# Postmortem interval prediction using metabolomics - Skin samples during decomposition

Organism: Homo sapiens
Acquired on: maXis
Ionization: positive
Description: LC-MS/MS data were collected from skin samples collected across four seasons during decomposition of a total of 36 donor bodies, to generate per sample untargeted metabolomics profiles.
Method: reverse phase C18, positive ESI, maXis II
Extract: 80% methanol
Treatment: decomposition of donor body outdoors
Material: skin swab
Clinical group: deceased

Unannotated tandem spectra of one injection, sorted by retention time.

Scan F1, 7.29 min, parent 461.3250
>50%	461.322
5-20%	441.353 458.321 163.128 187.139 131.929 218.199 459.349 217.038 123.114 158.075 199.068 259.165 149.130 314.274 381.268 442.361 217.190 459.396 258.219 153.049 251.123 390.329 443.355 325.179 424.279 285.264
<5%	203.102

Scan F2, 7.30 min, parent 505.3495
>50%	505.355
5-20%	319.270 503.350 175.160 279.224 384.213 503.145 261.113 279.210 151.085 155.077 448.087 217.097
<5%	331.128 466.312 489.327 377.178 125.099 502.386 203.152 305.153 296.227 267.146 395.239 503.446 473.378 317.156 101.054

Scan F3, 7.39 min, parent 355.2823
>50%	331.310
20-50%	106.077 209.075 353.215 177.164 211.186 221.999 331.218 180.142 219.217 313.302 353.290
5-20%	317.209 331.172 330.869 93.065 301.290 337.286 331.278 223.101 337.187 332.312 335.301 353.158 352.274

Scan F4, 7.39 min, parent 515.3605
>50%	515.357
20-50%	513.372
5-20%	259.133 143.106 283.170 234.157 227.117 261.102 497.367 87.042 213.168 261.078 141.161 169.094 321.212 263.115 496.386 321.252 429.319 161.135 429.291 210.118 372.267 163.083 261.998 265.098 313.280 218.047

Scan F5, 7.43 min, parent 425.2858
>50%	425.286
<5%	180.986 237.052 423.220 245.211 409.322 423.315 423.269 367.178 171.139 233.181 264.239 423.367 327.284 88.043 269.881 307.189 263.242 109.105 354.215 181.999 312.226 175.155 239.079 365.105 164.140 177.171 407.353

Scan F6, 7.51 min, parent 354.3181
>50%	331.292 99.061 331.263 122.097 332.313 233.085
20-50%	283.223 112.070 219.143 335.303 315.174 97.106 100.066 222.063 128.094 352.219 330.287 336.246
5-20%	131.891 137.086 271.736

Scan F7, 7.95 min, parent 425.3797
>50%	407.363 109.091 241.120 191.179 177.152 173.143 257.216 343.279 255.215 165.162 160.121 180.997 241.194 423.306
20-50%	259.251 213.144 227.184 111.080 269.124 409.300 201.158 191.141 135.120 408.350 189.165 149.129 284.232 127.110

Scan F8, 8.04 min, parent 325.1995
>50%	325.199
5-20%	323.194 251.056
<5%	137.000 123.107 265.246 191.185 307.240 187.137

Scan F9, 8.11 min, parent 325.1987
>50%	325.198
5-20%	133.097 279.080 257.193 196.126 323.339 123.128 212.153 102.131
<5%	136.059 173.110 222.865 317.670

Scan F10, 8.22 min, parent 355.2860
>50%	331.289 331.225 187.074 332.310 131.083 147.112 331.315 313.293
20-50%	215.183 222.040 310.347 347.801

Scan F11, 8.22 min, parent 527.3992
>50%	177.059 171.107 267.050 80.947 225.113 249.176 277.220 298.279 314.231 360.079 164.070 411.340 247.112 261.121 297.211 126.100 387.326
20-50%	525.499 373.246 495.359 508.454 198.151 525.435 474.304 251.777 524.435 93.093 159.110

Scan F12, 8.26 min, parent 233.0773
>50%	233.082
5-20%	233.244 232.163 233.046
<5%	233.013

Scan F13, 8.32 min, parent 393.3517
>50%	95.083 83.089
20-50%	107.066 241.187 231.097 111.096 183.105 233.228 157.105 229.195 111.113 267.263 119.057 161.133 133.090 159.115 299.346 125.134 118.076 309.228 327.300 376.334 309.261
5-20%	391.308 239.180 372.195 157.066 173.157

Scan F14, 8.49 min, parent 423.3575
>50%	423.356
20-50%	219.168 180.981 365.134 195.126 328.261 367.168 269.220
5-20%	195.148 403.347 421.299 272.192 245.228 181.998 293.104 309.212 177.162 195.178 421.342 182.976 278.063 405.356 239.153 270.225 299.240 191.151 109.090 351.295

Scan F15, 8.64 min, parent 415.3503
>50%	413.376 107.083 395.362
20-50%	396.351 413.334 413.252 212.143 369.344 100.105 185.132 316.237 108.064 177.132 271.245 370.362 255.206 227.195 273.221 398.346 374.178 159.118 269.232 299.216 396.284
5-20%	123.071 119.078 206.138 243.116

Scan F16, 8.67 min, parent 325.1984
>50%	325.200
5-20%	309.228 209.136
<5%	168.802 251.912 202.915

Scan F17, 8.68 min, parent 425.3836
>50%	107.082 180.992 231.205 423.364 149.132 111.112 423.239 95.085 162.984 150.119 159.117 175.139 184.107 315.313 98.109 127.076 299.273 217.162 407.375 155.078 187.153
20-50%	195.162 245.160 315.279 161.131 353.301 137.090 119.078

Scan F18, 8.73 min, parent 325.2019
>50%	325.198
5-20%	307.160 307.255 279.895 269.127
<5%	305.301 215.894 271.736

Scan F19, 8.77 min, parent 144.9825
>50%	144.985 121.967
5-20%	123.961 122.958 132.970 103.953

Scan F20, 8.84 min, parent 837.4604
>50%	837.463
5-20%	337.109 834.538 527.328 781.388 651.246 493.407 675.956 835.470 375.223 835.430 408.247 421.153 233.082 507.347 636.329 393.260 631.462 311.723 567.351 725.326 431.920 704.387 295.003 384.906 557.324 820.637 309.274

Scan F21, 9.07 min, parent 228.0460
>50%	228.045
20-50%	183.109 185.995
5-20%	209.163 109.061 210.128 211.096 142.077 191.818

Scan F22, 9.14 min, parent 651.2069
>50%	337.109
20-50%	338.099
5-20%	411.354 337.025 313.251 326.286 636.577 333.287 412.349 193.155 380.253 181.081 525.373 334.297
<5%	205.115 233.231 249.143 163.073 225.186 133.106 649.510 309.163 132.099 161.121 211.139 327.106 316.279 361.132

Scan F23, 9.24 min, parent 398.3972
>50%	398.393
20-50%	396.370 125.126 171.119 337.112 107.091
5-20%	381.404 190.170 273.253 187.134 288.239 354.379 136.122 171.068 370.391 100.049 240.049 102.932 111.117 191.975 240.296 257.935 274.031 290.224 384.954

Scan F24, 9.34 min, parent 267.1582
>50%	267.156
20-50%	166.836
5-20%	205.140 99.076
<5%	159.891

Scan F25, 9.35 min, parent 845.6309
>50%	680.615 845.639 681.618
20-50%	663.608 384.388 662.601 227.206 261.220 278.266
5-20%	278.248 843.674 842.638 228.203 296.250 841.663 843.642 530.311 250.202 682.608 369.203 680.475 314.274 123.119 212.171 466.474 279.255 664.616 227.173

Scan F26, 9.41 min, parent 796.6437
>50%	796.655 227.198
5-20%	228.195 271.224 272.264 304.236 228.168 519.279 161.123 268.118 227.133 303.235 645.485 339.174 432.276 529.375 760.442 245.204 277.215 429.318 251.144 343.213 398.380 239.135 284.263 465.389 305.231 177.131

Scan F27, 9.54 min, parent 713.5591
>50%	117.092 175.135 233.172 448.305 99.083 323.259 390.259 389.236 447.289 115.077
20-50%	513.383 699.581 711.539 135.117 711.048 195.150 159.145 134.119 350.274 452.342 101.092 513.348 217.174 679.465 711.497 617.507 621.344 447.328

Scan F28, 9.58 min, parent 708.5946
>50%	227.199 365.136 708.594
5-20%	283.268 366.140 228.203 337.104 447.282 297.201 117.092 350.238 228.173 425.320 175.128 349.233 213.140 255.181 283.051 262.189 99.085 167.105 365.065 233.172 367.161 379.236 692.993 383.235 393.226

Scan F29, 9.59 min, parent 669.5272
>50%	669.526
5-20%	667.512 365.139
<5%	258.153 280.260 365.098 507.470 652.586 320.236 632.502 227.211 282.228 635.434 233.081 295.203 609.401 376.664 155.110 187.149 667.596 277.160 308.224 203.142 195.177 221.217 361.212 387.288 228.202

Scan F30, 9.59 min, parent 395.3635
>50%	395.364
20-50%	151.105 235.143 338.104 95.088 213.162 269.236 235.241 201.144 173.132
5-20%	375.352 337.106 312.290 274.284
